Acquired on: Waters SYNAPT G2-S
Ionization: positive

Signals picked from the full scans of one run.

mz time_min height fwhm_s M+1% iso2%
441.320 8.55 1.1e3 4 - -
314.343 8.55 8.2e2 4 - -
391.225 8.55 8.2e2 4 - -
485.347 8.55 7.4e2 4 - -
271.154 8.55 7.4e2 5 - -
227.128 8.55 7.1e2 4 - -
369.384 8.57 1.3e3 4 - -
499.410 8.57 4.2e2 8 - -
401.232 8.57 3.6e2 15 - -
566.382 8.59 3.3e3 6 34 8
526.393 8.59 8.0e2 6 - -
320.288 8.59 3.8e2 6 - -
551.395 8.60 7.6e2 5 - -
379.226 8.60 6.2e2 7 - -
321.241 8.60 3.3e2 10 - -
363.252 8.63 2.2e3 6 24 -
324.326 8.63 9.9e2 6 - -
350.266 8.65 1.6e3 10 - -
305.245 8.65 8.7e2 37 - -
282.279 8.65 7.1e2 8 - -
503.205 8.65 5.5e2 5 - -
438.355 8.65 3.5e2 6 - -
268.300 8.67 1.5e3 4 - -
342.373 8.67 8.6e2 3 - -
592.396 8.67 7.6e2 6 - -
416.374 8.67 5.2e2 4 - -
357.239 8.67 4.1e2 8 - -
297.241 8.68 3.6e3 6 - -
820.598 8.68 1.1e3 3 - -
732.546 8.70 2.7e3 5 - -
311.295 8.70 2.5e3 4 - -
776.570 8.70 1.6e3 5 - -
228.233 8.70 9.6e2 4 - -
364.316 8.70 6.3e2 5 - -
688.521 8.72 3.6e3 4 37 -
732.552 8.72 9.1e2 9 - -
591.258 8.72 4.6e2 8 - -
286.220 8.72 4.5e2 18 - -
644.495 8.74 5.7e3 4 39 -
547.232 8.74 5.3e2 12 - -
747.564 8.74 3.5e2 13 - -
355.133 8.74 3.5e2 15 - -
672.525 8.75 1.8e3 4 42 -
369.348 8.75 1.5e3 5 19 -
662.446 8.75 5.4e2 3 - -
577.371 8.75 5.0e2 5 - -
215.126 8.75 4.6e2 15 - -
517.371 8.75 4.6e2 6 - -
339.159 8.75 3.7e2 19 - -
251.047 8.77 5.4e3 3 - -
495.389 8.77 3.2e3 4 - -
737.262 8.77 1.3e3 5 34 -
473.346 8.77 9.0e2 7 - -
533.344 8.77 7.7e2 5 - -
606.412 8.77 4.3e2 5 - -
716.331 8.77 3.9e2 4 - -
319.284 8.79 5.4e3 5 20 -
451.363 8.79 4.7e3 3 32 -
151.097 8.79 3.5e3 4 - -
357.241 8.79 3.2e3 5 - -
133.086 8.79 2.8e3 4 - -
385.293 8.79 2.7e3 6 - -
429.319 8.79 2.2e3 4 21 -
195.123 8.79 2.2e3 4 - -
445.292 8.79 1.7e3 5 - -
401.266 8.79 1.5e3 5 - -
429.261 8.79 1.4e3 3 - -
428.373 8.79 1.3e3 5 - -
380.336 8.79 1.3e3 5 - -
489.318 8.79 1.1e3 5 24 -
239.149 8.79 1.1e3 4 - -
257.248 8.79 1.0e3 5 - -
177.112 8.79 9.4e2 7 - -
313.214 8.79 7.6e2 6 - -
746.560 8.79 7.6e2 18 - -
791.598 8.79 3.7e2 6 - -
356.289 8.79 3.4e2 6 - -
400.379 8.80 4.2e3 4 29 -
574.395 8.80 7.2e2 7 - -
199.180 8.80 4.1e2 36 - -
549.410 8.80 3.8e2 10 - -
790.597 8.80 3.7e2 9 - -
489.207 8.82 7.8e2 9 - -
374.302 8.82 5.9e2 8 - -
565.385 8.84 4.0e2 4 - -
250.180 8.84 4.0e2 17 - -
561.366 8.84 3.6e2 11 - -
600.485 8.84 3.4e2 10 - -
336.251 8.86 1.4e3 5 - -
241.068 8.86 9.6e2 4 - -
886.609 8.86 6.2e2 5 - -
602.433 8.86 3.7e2 7 - -
368.260 8.86 3.1e2 6 - -
399.215 8.87 7.6e2 9 - -
669.503 8.87 6.1e2 7 - -
842.587 8.87 5.2e2 7 - -
638.394 8.87 3.9e2 16 - -
566.384 8.87 3.5e2 8 - -
427.245 8.90 1.9e3 5 - -
754.534 8.90 1.3e3 5 45 -
383.364 8.90 1.1e3 6 - -
798.558 8.90 9.4e2 6 - -
443.220 8.90 8.6e2 7 - -
377.265 8.90 7.4e2 6 - -
710.506 8.92 1.1e3 7 - -
444.405 8.92 1.0e3 5 - -
492.366 8.92 4.2e2 7 56 -
327.230 8.94 1.5e3 6 - -
730.568 8.94 1.2e3 4 - -
724.521 8.94 1.2e3 6 - -
768.547 8.94 9.9e2 8 45 -
666.478 8.94 7.2e2 4 - -
812.570 8.94 6.3e2 7 - -
577.333 8.94 4.9e2 9 - -
856.599 8.94 4.5e2 11 - -
600.464 8.94 4.2e2 14 - -
451.325 8.94 3.7e2 30 - -
952.727 8.94 3.4e2 19 - -
686.504 8.94 3.2e2 7 - -
297.280 8.94 3.2e2 7 - -
161.060 8.95 1.8e3 3 - -
834.618 8.95 1.4e3 5 37 -
133.064 8.95 7.0e2 19 - -
326.306 8.95 6.0e2 4 - -
953.735 8.95 3.5e2 14 - -
812.583 8.95 3.5e2 9 - -
790.589 8.97 1.6e3 4 56 -
636.469 8.97 1.4e3 6 34 -
510.393 8.97 1.0e3 4 - -
864.685 8.97 9.0e2 10 - -
553.373 8.97 7.5e2 6 - -
307.263 8.97 5.2e2 6 - -
701.416 8.97 4.1e2 9 - -
148.087 8.97 3.3e2 45 - -
225.111 8.97 3.2e2 11 - -
702.536 8.99 3.1e3 4 - -
746.561 8.99 1.8e3 4 - -
312.259 8.99 1.6e3 8 - -
680.493 8.99 1.1e3 11 53 -
592.442 8.99 6.1e2 9 - -
619.441 8.99 5.9e2 3 - -
597.400 8.99 5.6e2 5 - -
663.469 8.99 4.7e2 6 - -
613.371 8.99 4.6e2 7 - -
704.546 8.99 3.8e2 18 - -
540.447 8.99 3.5e2 15 - -
665.390 8.99 3.3e2 11 - -
658.509 9.00 4.0e3 6 29 -
427.246 9.00 1.4e3 5 - -
255.232 9.00 4.7e2 5 - -
813.584 9.00 4.1e2 9 - -
598.453 9.00 3.8e2 16 - -
496.421 9.00 3.6e2 10 - -
614.484 9.02 5.6e3 4 38 -
256.264 9.02 5.4e3 3 - -
437.288 9.02 5.9e2 13 - -
839.664 9.02 5.4e2 15 - -
826.625 9.02 4.7e2 11 53 -
313.184 9.02 4.1e2 8 - -
383.184 9.02 4.0e2 7 - -
355.260 9.02 3.9e2 5 - -
414.270 9.02 3.7e2 8 - -
309.208 9.02 3.2e2 12 - -
489.209 9.04 1.2e3 43 - -
908.704 9.04 8.4e2 36 73 -
547.361 9.04 5.6e2 8 - -
484.254 9.04 5.6e2 47 - -
510.401 9.04 4.7e2 11 - -
866.682 9.04 4.4e2 19 - -
824.316 9.04 4.2e2 40 - -
591.388 9.04 4.0e2 17 - -
508.384 9.04 3.8e2 26 - -
438.379 9.06 4.6e3 4 24 -
337.235 9.06 3.7e3 5 - -
465.378 9.06 2.9e3 4 30 -
415.283 9.06 1.0e3 6 - -
443.335 9.06 9.7e2 6 - -
441.261 9.06 8.6e2 5 - -
503.335 9.06 7.1e2 4 - -
487.360 9.06 4.0e2 4 - -
351.256 9.06 3.6e2 25 - -
355.283 9.07 2.4e3 7 25 -
333.300 9.07 2.2e3 5 - -
151.097 9.07 2.0e3 4 - -
741.229 9.07 1.9e3 4 - -
171.138 9.07 1.4e3 6 - -
371.256 9.07 1.1e3 14 - -
399.308 9.07 1.0e3 3 - -
725.254 9.07 8.9e2 5 - -
838.661 9.07 7.5e2 17 - -
795.605 9.07 7.2e2 18 - -
815.567 9.07 7.0e2 10 - -
575.243 9.07 6.4e2 11 43 -
689.527 9.07 6.1e2 10 - -
583.405 9.07 5.2e2 44 - -
453.260 9.07 5.2e2 9 - -
831.543 9.07 5.2e2 14 - -
397.293 9.07 4.9e2 18 - -
605.390 9.07 4.0e2 11 - -
283.175 9.07 3.6e2 6 - -
735.517 9.07 3.4e2 18 - -
788.608 9.09 1.6e3 5 52 -
823.312 9.09 6.7e2 41 - -
554.426 9.09 4.6e2 18 - -
627.432 9.09 4.4e2 21 - -
797.625 9.09 3.8e2 12 - -
440.337 9.09 3.6e2 9 - -
551.353 9.09 3.5e2 6 - -
175.133 9.09 3.3e2 26 - -
279.093 9.11 2.9e3 251 - -
282.279 9.11 1.5e3 6 - -
591.217 9.11 8.4e2 18 51 -
395.169 9.11 5.0e2 25 - -
399.254 9.11 4.9e2 12 - -
639.392 9.11 3.8e2 10 - -
325.215 9.11 3.8e2 9 - -
664.511 9.11 3.8e2 7 - -
870.646 9.11 3.2e2 22 - -
814.574 9.12 3.2e3 11 49 25
818.605 9.12 2.5e3 12 - -
794.598 9.12 1.8e3 17 - -
830.546 9.12 1.7e3 8 - -
865.680 9.12 1.2e3 11 - -
325.212 9.12 8.8e2 17 - -
535.252 9.12 7.9e2 10 - -
251.048 9.12 7.9e2 7 - -
284.294 9.12 5.7e2 9 - -
719.547 9.12 5.5e2 12 - -
818.359 9.12 5.3e2 11 - -
614.446 9.12 4.1e2 16 - -
952.734 9.12 3.4e2 9 - -
376.318 9.14 1.2e3 6 - -
469.331 9.14 6.1e2 9 - -
149.074 9.14 5.3e2 38 - -
313.274 9.14 4.8e2 13 - -
733.527 9.14 3.8e2 6 - -
460.192 9.14 3.3e2 13 - -
520.330 9.14 3.2e2 9 - -
357.205 9.17 1.5e3 10 - -
794.636 9.17 1.0e3 11 48 -
621.362 9.17 7.6e2 20 - -
638.390 9.17 7.1e2 17 - -
463.303 9.17 7.0e2 6 - -
422.349 9.17 6.1e2 5 - -
607.461 9.17 6.0e2 5 - -
689.535 9.17 5.9e2 15 - -
479.278 9.17 4.8e2 7 - -
313.187 9.17 4.1e2 14 - -
442.300 9.17 3.7e2 11 - -
523.600 9.17 3.5e2 16 - -
771.611 9.17 3.4e2 28 - -
325.272 9.19 3.7e3 6 - -
864.677 9.19 2.0e3 16 - -
556.406 9.19 1.5e3 48 - -
550.416 9.19 6.5e2 16 - -
425.411 9.19 6.4e2 5 - -
512.379 9.19 5.7e2 32 - -
337.105 9.19 4.8e2 47 - -
483.220 9.19 4.6e2 50 - -
473.267 9.19 3.7e2 16 - -
882.682 9.19 3.6e2 12 - -
397.378 9.20 2.2e3 7 24 -
570.598 9.20 2.1e3 11 - -
848.631 9.20 1.6e3 4 - -
575.103 9.20 8.4e2 20 - -
876.624 9.20 7.3e2 5 - -
371.102 9.20 7.1e2 4 - -
355.071 9.20 6.6e2 9 - -
533.304 9.20 4.7e2 10 - -
804.604 9.22 2.7e3 4 - -
788.575 9.22 2.4e3 6 47 21
832.597 9.22 1.1e3 9 55 -
508.360 9.22 6.2e2 10 - -
457.292 9.22 5.7e2 16 - -
596.448 9.22 3.8e2 7 - -
760.580 9.24 3.1e3 6 64 -
744.547 9.24 2.7e3 8 46 -
340.394 9.24 2.0e3 5 34 -
441.321 9.24 1.5e3 8 - -
381.277 9.24 1.3e3 6 - -
397.250 9.24 1.0e3 6 - -
946.666 9.24 8.9e2 6 - -
689.488 9.24 8.3e2 49 34 -
714.587 9.24 7.2e2 16 - -
551.351 9.24 5.4e2 7 - -
561.361 9.24 4.7e2 57 - -
510.325 9.24 4.4e2 11 - -
787.585 9.24 4.1e2 28 - -
909.800 9.24 3.9e2 8 - -
716.552 9.26 4.9e3 4 43 10
656.494 9.26 3.5e3 8 33 -
700.520 9.26 3.5e3 7 46 22
820.651 9.26 2.3e3 28 50 18
846.651 9.26 1.8e3 4 42 -
529.372 9.26 1.2e3 5 48 -
571.602 9.26 1.1e3 11 - -
507.390 9.26 6.8e2 4 - -
256.263 9.26 5.9e2 6 - -
663.455 9.26 5.5e2 48 - -
644.496 9.26 3.9e2 46 - -
526.395 9.26 3.4e2 9 - -
672.527 9.27 4.5e3 4 - -
858.615 9.27 4.0e3 6 53 20
612.469 9.27 2.5e3 8 39 -
283.263 9.27 2.1e3 9 23 -
902.640 9.27 1.8e3 6 66 -
573.397 9.27 1.5e3 5 35 -
568.442 9.27 1.3e3 8 33 -
589.371 9.27 1.1e3 5 - -
633.398 9.27 1.0e3 6 - -
788.564 9.27 7.2e2 21 - -
721.448 9.27 5.5e2 6 - -
524.416 9.27 4.7e2 7 - -
745.595 9.27 4.3e2 31 - -
435.199 9.27 4.1e2 34 - -
823.325 9.27 3.6e2 11 - -
551.504 9.27 3.4e2 23 - -
250.178 9.29 1.6e3 4 - -
551.416 9.29 1.5e3 7 - -
595.443 9.29 1.1e3 7 - -
550.424 9.29 1.1e3 7 37 -
424.282 9.29 9.6e2 6 - -
266.172 9.29 8.7e2 5 - -
362.304 9.29 8.1e2 7 - -
677.424 9.29 7.9e2 10 - -
835.516 9.29 7.0e2 8 - -
605.399 9.29 6.9e2 8 - -
826.617 9.29 6.2e2 6 - -
617.424 9.29 5.7e2 10 62 -
952.722 9.29 4.4e2 15 - -
820.609 9.29 4.3e2 12 - -
215.126 9.29 4.3e2 12 - -
479.395 9.31 2.4e3 3 - -
511.361 9.31 1.6e3 5 - -
131.064 9.31 1.3e3 39 - -
791.492 9.31 1.2e3 7 33 -
527.334 9.31 1.0e3 3 - -
495.353 9.31 9.1e2 45 - -
797.555 9.31 8.4e2 8 49 -
753.535 9.31 6.8e2 6 - -
841.584 9.31 6.7e2 29 - -
622.472 9.31 6.0e2 12 - -
523.422 9.31 5.1e2 6 - -
467.333 9.31 5.0e2 7 - -
640.586 9.31 4.1e2 14 - -
661.455 9.31 4.0e2 12 - -
175.133 9.31 3.4e2 8 - -
776.547 9.31 3.2e2 9 - -
555.387 9.32 5.5e3 4 40 -
309.279 9.32 5.4e3 7 23 -
452.395 9.32 5.2e3 4 28 -
571.361 9.32 3.6e3 4 34 -
347.316 9.32 3.5e3 5 - -
325.271 9.32 2.7e3 4 - -
703.440 9.32 2.6e3 7 41 -
369.298 9.32 2.3e3 4 - -
665.485 9.32 2.1e3 6 43 -
533.405 9.32 2.1e3 5 - -
688.481 9.32 2.1e3 23 - -
151.097 9.32 2.1e3 4 - -
385.271 9.32 2.0e3 4 - -
747.466 9.32 1.9e3 7 32 15
709.510 9.32 1.5e3 6 40 -
429.297 9.32 1.4e3 4 - -
687.467 9.32 1.4e3 6 - -
413.324 9.32 1.2e3 4 - -
408.369 9.32 1.0e3 6 - -
550.433 9.32 9.0e2 9 45 -
731.493 9.32 8.9e2 7 - -
746.562 9.32 5.7e2 11 - -
775.518 9.32 5.3e2 8 - -
813.599 9.32 4.4e2 41 - -
334.338 9.32 3.6e2 73 - -
594.457 9.34 4.5e3 7 39 -
599.413 9.34 4.4e3 5 26 -
577.433 9.34 4.2e3 5 46 -
615.386 9.34 3.9e3 5 39 -
659.413 9.34 3.9e3 6 36 -
621.457 9.34 3.1e3 6 44 -
643.439 9.34 2.6e3 5 - -
457.332 9.34 1.4e3 3 - -
386.400 9.34 7.9e2 5 - -
473.309 9.34 7.2e2 29 - -
457.271 9.34 5.9e2 15 - -
665.390 9.34 4.2e2 27 - -
393.297 9.34 3.4e2 28 - -
506.317 9.36 8.2e2 66 - -
913.743 9.36 7.2e2 9 - -
761.564 9.36 6.1e2 33 - -
732.523 9.36 4.7e2 24 - -
549.342 9.36 4.6e2 10 - -
1008.792 9.36 4.5e2 20 - -
411.394 9.38 8.8e2 10 - -
565.313 9.38 7.9e2 7 - -
469.354 9.38 7.0e2 8 - -
621.369 9.38 4.9e2 9 - -
513.384 9.38 4.2e2 34 - -
666.491 9.38 4.0e2 7 - -
594.368 9.39 6.2e2 49 - -
744.541 9.39 5.1e2 5 - -
